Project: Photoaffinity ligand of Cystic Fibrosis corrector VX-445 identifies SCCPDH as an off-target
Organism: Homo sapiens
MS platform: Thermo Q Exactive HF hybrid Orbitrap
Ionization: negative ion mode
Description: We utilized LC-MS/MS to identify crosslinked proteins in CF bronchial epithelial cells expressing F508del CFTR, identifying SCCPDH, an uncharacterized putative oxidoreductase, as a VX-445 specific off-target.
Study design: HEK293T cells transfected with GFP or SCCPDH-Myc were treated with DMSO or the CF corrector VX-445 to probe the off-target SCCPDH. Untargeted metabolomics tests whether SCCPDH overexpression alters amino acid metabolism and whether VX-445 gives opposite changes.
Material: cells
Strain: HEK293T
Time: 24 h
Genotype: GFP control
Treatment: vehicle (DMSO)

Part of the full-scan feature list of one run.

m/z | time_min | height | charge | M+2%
176.935 | 10.89 | 3.0e4 | - | -
216.928 | 10.90 | 3.2e4 | - | -
353.005 | 10.91 | 7.3e4 | 1 | -
524.940 | 10.92 | 2.6e4 | - | -
116.928 | 10.93 | 7.1e4 | - | -
588.076 | 10.93 | 1.4e5 | 1 | 4
133.013 | 10.93 | 3.5e4 | - | -
111.008 | 10.94 | 3.3e4 | - | -
194.946 | 10.94 | 5.3e4 | - | -
111.008 | 10.96 | 3.6e4 | - | -
195.051 | 10.97 | 3.3e4 | - | -
709.124 | 10.97 | 3.1e4 | 1 | -
633.128 | 10.97 | 4.0e4 | - | -
78.959 | 10.98 | 2.1e5 | - | -
111.008 | 10.99 | 3.6e4 | - | -
427.026 | 10.99 | 3.3e4 | - | -
134.046 | 11.00 | 5.8e4 | 1 | -
402.995 | 11.00 | 1.1e5 | - | -
116.928 | 11.00 | 6.8e4 | - | -
146.960 | 11.01 | 5.8e4 | - | -
90.010 | 11.06 | 5.4e4 | - | -
96.960 | 11.08 | 4.2e4 | - | -
178.948 | 11.08 | 7.0e4 | - | -
90.010 | 11.08 | 5.1e4 | - | -
89.024 | 11.09 | 2.2e5 | - | -
118.965 | 11.10 | 8.7e4 | - | -
132.867 | 11.11 | 5.2e4 | - | -
89.024 | 11.11 | 2.1e5 | - | -
134.046 | 11.11 | 5.5e4 | - | -
118.965 | 11.13 | 1.1e5 | - | -
208.917 | 11.13 | 5.1e4 | - | -
164.926 | 11.13 | 5.1e4 | - | -
176.951 | 11.13 | 4.0e4 | - | -
632.818 | 11.13 | 2.5e4 | - | -
310.880 | 11.14 | 7.8e4 | 1 | -
134.046 | 11.14 | 6.5e4 | - | -
372.901 | 11.14 | 4.5e4 | 1 | -
502.860 | 11.14 | 3.8e4 | - | -
434.872 | 11.14 | 1.3e5 | 1 | 5
226.927 | 11.14 | 1.1e5 | - | -
564.830 | 11.15 | 7.6e4 | - | -
440.838 | 11.15 | 5.4e4 | - | -
178.977 | 11.15 | 2.7e4 | - | -
694.789 | 11.15 | 2.5e4 | - | -
78.959 | 11.15 | 1.9e5 | - | -
206.972 | 11.15 | 4.2e4 | - | -
112.985 | 11.15 | 1.7e5 | - | -
178.948 | 11.16 | 1.3e5 | - | -
90.010 | 11.16 | 5.9e4 | - | -
104.025 | 11.16 | 4.0e4 | - | -
570.796 | 11.16 | 3.6e4 | - | -
91.030 | 11.16 | 2.7e4 | - | -
89.024 | 11.16 | 2.2e5 | - | -
180.973 | 11.17 | 3.1e4 | - | -
508.825 | 11.17 | 2.5e4 | - | -
242.943 | 11.17 | 3.7e4 | - | -
509.975 | 11.18 | 2.3e4 | - | -
78.959 | 11.18 | 1.9e5 | - | -
106.041 | 11.18 | 6.3e4 | - | -
109.040 | 11.18 | 3.6e4 | - | -
174.952 | 11.18 | 3.6e4 | - | -
112.985 | 11.22 | 1.8e5 | - | -
378.867 | 11.22 | 2.7e4 | - | -
134.046 | 11.22 | 6.1e4 | 1 | -
116.928 | 11.22 | 5.5e4 | - | -
134.046 | 11.23 | 6.3e4 | 1 | -
158.978 | 11.30 | 6.7e4 | - | -
118.965 | 11.30 | 4.1e4 | - | -
338.989 | 11.30 | 1.3e5 | 1 | -
132.867 | 11.30 | 5.4e4 | - | -
107.025 | 11.31 | 4.3e4 | - | -
104.025 | 11.31 | 3.6e4 | - | -
116.928 | 11.32 | 6.7e4 | - | -
174.952 | 11.32 | 2.8e4 | - | -
112.985 | 11.32 | 1.8e5 | - | -
95.025 | 11.32 | 2.9e4 | - | -
90.010 | 11.33 | 5.8e4 | - | -
134.046 | 11.35 | 5.6e4 | - | -
191.019 | 11.36 | 1.2e5 | - | -
146.960 | 11.37 | 1.5e5 | - | -
134.046 | 11.38 | 5.9e4 | - | -
191.019 | 11.39 | 1.5e5 | - | -
604.071 | 11.40 | 1.9e5 | 1 | -
742.070 | 11.40 | 3.1e4 | - | -
191.019 | 11.41 | 1.6e5 | - | -
158.978 | 11.43 | 5.6e4 | - | -
134.046 | 11.44 | 5.6e4 | - | -
191.019 | 11.45 | 1.4e5 | - | -
90.010 | 11.47 | 5.4e4 | - | -
134.046 | 11.47 | 5.8e4 | - | -
132.867 | 11.47 | 5.7e4 | - | -
146.960 | 11.48 | 1.2e5 | - | -
132.867 | 11.49 | 5.6e4 | - | -
158.978 | 11.49 | 5.6e4 | - | -
107.025 | 11.49 | 4.2e4 | - | -
112.985 | 11.50 | 1.8e5 | - | -
116.928 | 11.50 | 6.6e4 | - | -
78.959 | 11.54 | 1.8e5 | - | -
191.019 | 11.54 | 1.4e5 | - | -
112.985 | 11.54 | 1.8e5 | - | -
